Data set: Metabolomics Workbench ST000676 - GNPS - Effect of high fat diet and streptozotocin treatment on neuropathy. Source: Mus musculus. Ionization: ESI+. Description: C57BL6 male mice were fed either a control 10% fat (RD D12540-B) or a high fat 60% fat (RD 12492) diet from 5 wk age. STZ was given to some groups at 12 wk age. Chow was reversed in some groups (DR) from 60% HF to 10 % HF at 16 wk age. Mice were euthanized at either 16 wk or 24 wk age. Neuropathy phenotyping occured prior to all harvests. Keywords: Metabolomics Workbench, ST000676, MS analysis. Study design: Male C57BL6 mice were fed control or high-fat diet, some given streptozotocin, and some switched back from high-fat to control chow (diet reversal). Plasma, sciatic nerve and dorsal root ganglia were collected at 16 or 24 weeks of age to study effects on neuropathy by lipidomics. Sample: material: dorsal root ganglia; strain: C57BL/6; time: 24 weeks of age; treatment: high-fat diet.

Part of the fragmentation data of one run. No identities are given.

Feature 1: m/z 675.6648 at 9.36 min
- 360.3522/1582
- 640.6277/10000
- 658.6357/321
- 675.6656/1234

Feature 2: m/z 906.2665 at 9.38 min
- 221.0855/410
- 281.0506/349
- 311.3000/154
- 341.0179/576
- 355.0701/1017
- 429.0886/1542
- 717.6637/226
- 818.7541/135
- 847.6733/276
- 906.2620/10000

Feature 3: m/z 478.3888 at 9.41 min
- 88.1133/10000
- 478.3902/7273

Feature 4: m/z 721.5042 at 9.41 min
- 59.0638/297
- 397.2757/137
- 580.5309/235
- 606.5562/1064
- 623.5148/119
- 634.6559/114
- 663.6248/330
- 663.6551/1147
- 719.3666/100
- 721.5045/10000

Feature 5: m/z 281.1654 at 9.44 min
- 121.0261/430
- 122.0297/385
- 123.0339/209
- 149.0226/4578
- 150.0262/8599
- 151.0276/10000
- 205.0835/284
- 206.0872/760
- 207.0913/1666
- 281.1650/2410

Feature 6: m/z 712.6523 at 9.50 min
- 411.3479/2167
- 439.3777/3352
- 467.4032/1554
- 480.5526/574
- 495.4458/1257
- 523.4637/475
- 551.5010/992
- 579.5298/1516
- 677.6282/1674
- 712.6464/10000

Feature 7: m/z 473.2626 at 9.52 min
- 59.0640/2800
- 301.1413/662
- 305.1403/2000
- 361.1811/967
- 361.2038/725
- 413.2569/776
- 413.2711/3176
- 438.3676/533
- 473.2655/10000

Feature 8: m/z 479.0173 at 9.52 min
- 88.1134/10000
- 89.1165/2030

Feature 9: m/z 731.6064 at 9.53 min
- 59.0631/1156
- 184.0741/4632
- 339.2891/9728
- 340.2938/10000
- 392.2781/1954
- 392.2957/2490
- 393.2949/4670
- 480.5559/3413
- 590.5459/2985
- 714.7094/1448

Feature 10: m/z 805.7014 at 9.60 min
- 59.0633/1398
- 321.2126/1681
- 407.3210/1084
- 413.2656/913
- 414.2724/1333
- 415.2757/1192
- 690.6473/10000
- 745.4911/479
- 745.6042/5330
- 788.6233/548

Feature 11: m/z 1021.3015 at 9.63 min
- 239.2338/442
- 264.2669/1326
- 401.2870/419
- 558.5659/456
- 576.5729/1211
- 577.5721/447
- 602.5850/737
- 1002.8675/5735
- 1003.8697/8157
- 1021.3032/10000

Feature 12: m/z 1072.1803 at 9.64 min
- 480.5504/10000
- 1053.8849/685
- 1054.8981/978
- 1072.1810/3064

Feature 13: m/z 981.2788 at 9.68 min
- 281.0564/237
- 355.0728/485
- 429.0848/613
- 430.0973/506
- 503.1081/339
- 504.1035/261
- 923.7424/323
- 963.7263/415
- 964.7344/1675
- 981.2816/10000

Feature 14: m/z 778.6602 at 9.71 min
- 221.0464/2253
- 473.3285/3527
- 479.4123/3508
- 481.4237/4627
- 505.4249/3545
- 507.4383/3653
- 561.4883/2511
- 575.5056/2695
- 743.6168/10000
- 761.6399/2101

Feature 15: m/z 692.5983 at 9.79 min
- 301.1394/1969
- 302.1449/1367
- 413.2662/4148
- 414.2679/7397
- 415.3166/492
- 455.3490/497
- 483.3720/342
- 577.5161/4817
- 675.5738/1796
- 692.5923/10000

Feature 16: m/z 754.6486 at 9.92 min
- 340.2957/2894
- 409.3851/2260
- 454.4323/2704
- 455.4392/2625
- 481.4236/4628
- 495.4362/3946
- 509.4595/4918
- 537.4967/2103
- 574.5546/1821
- 719.6786/10000

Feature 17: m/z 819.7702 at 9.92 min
- 520.4450/4654
- 521.4562/5138
- 522.4606/8675
- 546.4604/6456
- 547.4727/5179
- 548.4759/10000
- 573.4882/4209
- 574.4913/9558
- 576.5067/6508
- 602.5234/3851

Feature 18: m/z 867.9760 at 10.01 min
- 508.5807/3704
- 509.5750/1792
- 523.4770/10000
- 563.7792/2126
- 563.8021/3713
- 564.8026/4866
- 565.8340/1988
- 595.4553/2519
- 623.5262/2087
- 851.6949/1708

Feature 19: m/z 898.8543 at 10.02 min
- 508.5813/8845
- 597.4883/636
- 598.4916/2083
- 599.4996/5473
- 600.5062/9403
- 601.5093/10000
- 602.5222/2180
- 603.5256/2401
- 863.7411/934
- 881.7498/9589

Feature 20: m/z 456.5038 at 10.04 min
- 283.3193/216
- 300.3270/2343
- 301.3299/10000
- 302.3326/8955
- 358.3975/331
- 456.5032/7524

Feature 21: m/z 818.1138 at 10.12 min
- 184.0744/7581
- 468.4986/2117
- 521.4645/2977
- 522.5872/1987
- 545.4672/3044
- 573.4676/1041
- 575.5255/2086
- 633.5789/10000
- 760.5613/1797
- 782.8215/2432

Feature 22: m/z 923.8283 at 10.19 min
- 576.5049/1055
- 601.5176/6048
- 602.5203/10000
- 604.5357/859
- 623.5020/1675
- 624.5052/3563
- 625.5184/1597
- 626.5201/3292
- 650.5184/774
- 906.7605/5301

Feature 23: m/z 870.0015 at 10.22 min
- 184.0697/3764
- 571.4752/5076
- 573.4901/10000
- 591.6622/3444
- 597.4673/2721
- 599.5124/2476
- 684.6193/2381
- 685.6032/2118
- 855.7420/7694
- 855.7697/2958

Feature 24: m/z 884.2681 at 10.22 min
- 563.5012/10000
- 579.8178/5412
- 580.8314/2736
- 587.5010/3777
- 599.5051/5070
- 601.5139/1854
- 611.4885/2274
- 611.8743/3842
- 867.7134/2198
- 867.7491/3304

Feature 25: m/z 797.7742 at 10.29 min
- 496.4441/202
- 523.4714/5495
- 524.4747/10000
- 551.5023/2596
- 552.5052/5574

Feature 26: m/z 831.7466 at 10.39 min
- 536.6149/1577
- 537.6099/565
- 549.5052/440
- 551.4891/1311
- 551.5126/2595
- 575.5040/5835
- 577.5155/1519
- 603.5341/479
- 690.6428/892
- 831.7407/10000

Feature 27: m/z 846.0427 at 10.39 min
- 184.0777/10000
- 536.5974/3789
- 536.6196/9792
- 537.6142/5466
- 547.4655/3478
- 575.5063/8559
- 601.5368/4376
- 660.5991/9548
- 661.5945/5735
- 661.6413/8029

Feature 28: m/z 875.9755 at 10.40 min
- 263.2367/876
- 575.5004/7388
- 576.5038/9868
- 577.5153/6479
- 578.5188/8550
- 601.5163/7114
- 602.5199/10000
- 603.5345/2477
- 604.5342/4226
- 858.7615/4863

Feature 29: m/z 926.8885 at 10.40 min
- 536.6129/10000
- 601.5200/2254
- 603.5352/768
- 604.5361/1676
- 605.5414/1780
- 625.5164/365
- 626.5181/561
- 627.5321/3148
- 629.5485/2229
- 909.7849/2242

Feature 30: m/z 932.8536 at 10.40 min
- 74.0991/293
- 88.1131/171
- 102.1287/1375
- 536.6083/343
- 601.5118/183
- 602.5054/248
- 627.5387/177
- 652.5318/108
- 845.7092/270
- 932.8508/10000

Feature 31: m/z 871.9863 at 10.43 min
- 184.0721/7152
- 573.4880/3297
- 574.4882/2485
- 575.4998/10000
- 576.5200/2115
- 577.5361/2741
- 599.4969/7723
- 686.6142/2988
- 687.6231/4854
- 854.7350/3636

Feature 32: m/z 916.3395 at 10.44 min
- 610.8719/1011
- 611.8781/7261
- 612.8848/6865
- 613.8911/3337
- 614.8931/424
- 913.4092/155
- 916.3380/10000

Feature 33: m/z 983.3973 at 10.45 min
- 88.1131/1205
- 100.1124/197
- 575.5154/133
- 601.5029/219
- 601.5344/196
- 602.5154/310
- 603.5259/197
- 604.5488/333
- 980.2404/260
- 983.3933/10000

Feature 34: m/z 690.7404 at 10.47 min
- 256.2592/75
- 284.2964/1110
- 413.2531/54
- 575.4850/121
- 575.5137/168
- 604.6862/66
- 630.6763/50
- 690.7419/10000

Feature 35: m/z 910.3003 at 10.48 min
- 605.8358/751
- 606.8330/632
- 606.8613/909
- 607.8647/954
- 608.8557/1340
- 609.8638/904
- 610.8702/1063
- 611.8706/484
- 627.5219/598
- 910.3030/10000

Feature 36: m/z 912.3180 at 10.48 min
- 591.5317/889
- 607.8518/1843
- 608.8620/2109
- 609.8660/1766
- 610.8721/1313
- 611.8771/1006
- 612.8856/606
- 613.8846/261
- 895.7657/303
- 912.3135/10000

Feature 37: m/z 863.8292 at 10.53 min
- 563.5010/3791
- 564.5040/7156
- 565.5152/2514
- 566.5210/4692
- 575.5031/2970
- 576.5054/6309
- 577.5177/2157
- 578.5208/4805
- 589.5173/4525
- 590.5203/10000

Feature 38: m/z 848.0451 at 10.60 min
- 548.4694/3539
- 549.4884/7321
- 550.4930/2858
- 551.5064/2668
- 574.4819/3645
- 575.5002/10000
- 576.5005/4882
- 577.5201/6250
- 662.6199/7826
- 760.8184/3766

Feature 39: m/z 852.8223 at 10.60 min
- 550.4868/317
- 551.5002/1584
- 552.5065/4110
- 553.5086/4083
- 577.5171/2548
- 578.5216/8562
- 579.5248/10000
- 580.5365/238
- 581.5422/241

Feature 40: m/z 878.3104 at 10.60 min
- 575.5031/731
- 576.5078/1649
- 577.5181/5420
- 578.5213/10000
- 579.5264/3635
- 580.5377/1127
- 581.5403/373
- 603.5346/2988
- 604.5378/7227
- 605.5420/2642

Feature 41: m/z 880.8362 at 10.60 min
- 577.5074/1562
- 578.5161/4876
- 579.5226/8324
- 580.5270/10000
- 581.5312/6105
- 582.5460/968
- 604.5370/1877
- 605.5404/4542
- 606.5415/7366
- 607.5422/4816

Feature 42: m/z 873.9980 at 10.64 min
- 184.0718/9151
- 574.4911/4043
- 575.5031/10000
- 576.5023/8759
- 577.5152/4482
- 600.5066/4374
- 601.5195/5190
- 602.5237/4297
- 689.6463/2600
- 856.7491/3923

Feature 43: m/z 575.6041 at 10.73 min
- 149.0214/1824
- 150.0292/1071
- 205.0843/2778
- 279.1616/4032
- 280.1633/4285
- 562.8459/1185
- 564.6393/10000
- 565.6359/859
- 566.2035/1730
- 566.3817/1189

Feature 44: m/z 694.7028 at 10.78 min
- 281.2816/884
- 337.3520/703
- 369.3532/1122
- 370.3568/1693
- 371.3525/1196
- 379.3915/876
- 379.4055/786
- 579.5341/10000
- 676.6986/2191
- 694.7066/8887

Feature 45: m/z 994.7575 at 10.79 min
- 909.7828/9575
- 912.7712/230
- 912.8132/699
- 936.8173/1027
- 994.7618/10000

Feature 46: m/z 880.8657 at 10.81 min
- 577.5183/2649
- 578.5219/8247
- 579.5263/10000
- 580.5369/6554
- 581.5398/6783
- 605.5493/2192
- 606.5531/7630
- 607.5565/8972
- 863.7953/357
- 878.0039/264

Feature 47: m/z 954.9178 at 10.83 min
- 564.6423/10000
- 603.5311/280
- 605.5521/1310
- 607.5681/512
- 627.5395/592
- 633.5818/1666
- 653.5511/1756
- 655.5666/1435
- 872.7798/2788
- 937.8197/1925

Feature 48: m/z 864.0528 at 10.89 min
- 563.5378/5076
- 564.5430/10000
- 577.5174/1188
- 578.5267/2183
- 589.5544/3469
- 590.5587/8903
- 604.5441/777
- 605.5447/417
- 606.5420/405
- 846.7971/2431

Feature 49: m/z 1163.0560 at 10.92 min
- 264.2695/424
- 614.6245/544
- 632.6326/1394
- 650.6450/242
- 1145.0430/10000
- 1163.0504/6255

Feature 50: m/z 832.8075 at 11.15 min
- 533.5276/647
- 535.5449/3867
- 559.5454/2949
- 561.5588/1315
- 589.5880/257
- 647.5916/398
- 717.6713/246
- 774.8391/338
- 815.8449/288
- 832.8120/10000

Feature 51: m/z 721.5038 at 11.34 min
- 59.0633/167
- 397.2689/155
- 451.2151/117
- 580.5275/117
- 580.5530/129
- 604.6369/307
- 606.5554/1412
- 623.5067/98
- 663.7274/239
- 721.4998/10000

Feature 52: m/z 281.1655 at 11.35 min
- 65.0401/201
- 121.0292/351
- 122.0312/305
- 123.0353/310
- 149.0228/5381
- 150.0263/8018
- 151.0286/10000
- 206.0891/844
- 207.0916/1888
- 281.1655/2267

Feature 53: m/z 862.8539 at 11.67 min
- 519.5228/166
- 533.5297/1882
- 547.5479/154
- 561.5613/249
- 563.5752/645
- 589.5901/994
- 591.6065/7051
- 677.6301/249
- 845.8331/180
- 862.8563/10000

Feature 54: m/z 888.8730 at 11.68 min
- 533.5269/978
- 559.5479/315
- 561.5585/675
- 589.5103/261
- 589.5907/1615
- 591.6091/605
- 617.6200/4978
- 703.6563/1316
- 871.8646/320
- 888.8741/10000

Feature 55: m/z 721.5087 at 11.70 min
- 59.0629/1569
- 356.3820/1259
- 397.2731/1342
- 451.2171/1243
- 580.5457/1672
- 605.5390/1306
- 606.5552/10000
- 623.5004/442

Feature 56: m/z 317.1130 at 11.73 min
- 88.1149/4451
- 128.9503/2266
- 156.8863/2500
- 198.9979/2816
- 219.1286/2955
- 255.0050/2390
- 256.9631/10000
- 257.1065/3201
- 282.2450/5031
- 299.1423/3451

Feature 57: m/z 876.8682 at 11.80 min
- 533.5306/1664
- 547.5463/1042
- 575.5036/763
- 577.5165/10000
- 577.5887/950
- 591.6105/714
- 603.5296/6725
- 603.6047/728
- 605.6194/7923
- 691.6481/3455

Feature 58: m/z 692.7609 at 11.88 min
- 244.2618/294
- 272.2949/269
- 282.3161/565
- 286.3110/309
- 301.1411/1326
- 302.1440/910
- 413.2669/2749
- 414.2701/4294
- 577.5203/3528
- 692.7659/10000

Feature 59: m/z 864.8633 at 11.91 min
- 521.5262/297
- 535.5441/1632
- 549.5574/328
- 563.5742/471
- 577.5940/424
- 591.6060/3464
- 605.6182/568
- 619.6320/183
- 782.5690/337
- 864.8732/10000

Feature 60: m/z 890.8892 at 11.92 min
- 533.5288/666
- 535.5438/344
- 547.5425/605
- 561.5623/1504
- 563.5772/339
- 591.6065/2142
- 605.6243/331
- 617.6234/1404
- 619.6360/3567
- 890.8901/10000

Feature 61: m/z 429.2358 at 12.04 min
- 59.0631/2032
- 88.1119/2669
- 165.0805/1784
- 295.1916/2499
- 324.9655/2504
- 341.0258/2930
- 366.9710/3040
- 371.1602/10000
- 383.3162/3301
- 383.3333/6214

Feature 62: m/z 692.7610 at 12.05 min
- 300.3271/881
- 301.1419/1379
- 302.1433/963
- 328.3569/4917
- 370.4049/721
- 413.2656/3057
- 414.2688/4500
- 454.4990/612
- 577.5187/3225
- 692.7629/10000

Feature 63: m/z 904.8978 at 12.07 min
- 547.5458/625
- 561.5615/1560
- 575.5772/1191
- 603.5329/1012
- 604.5372/653
- 605.5492/2117
- 605.6227/1917
- 631.6360/681
- 633.6556/1942
- 904.9037/10000

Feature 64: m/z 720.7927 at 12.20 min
- 272.2948/1324
- 300.3263/295
- 338.3787/184
- 340.3928/135
- 356.3873/222
- 579.5325/196
- 605.5516/1089
- 703.5309/57
- 720.7961/10000

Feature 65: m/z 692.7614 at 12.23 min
- 301.1404/1560
- 302.1444/1049
- 328.3572/7832
- 356.3885/2588
- 370.4048/358
- 413.2654/3110
- 414.2694/4836
- 577.5204/3525
- 675.4933/230
- 692.7611/10000

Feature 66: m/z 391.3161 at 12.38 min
- 71.0870/295
- 113.1324/246
- 149.0230/10000
- 167.0334/1322
- 261.1480/239
- 279.1591/822
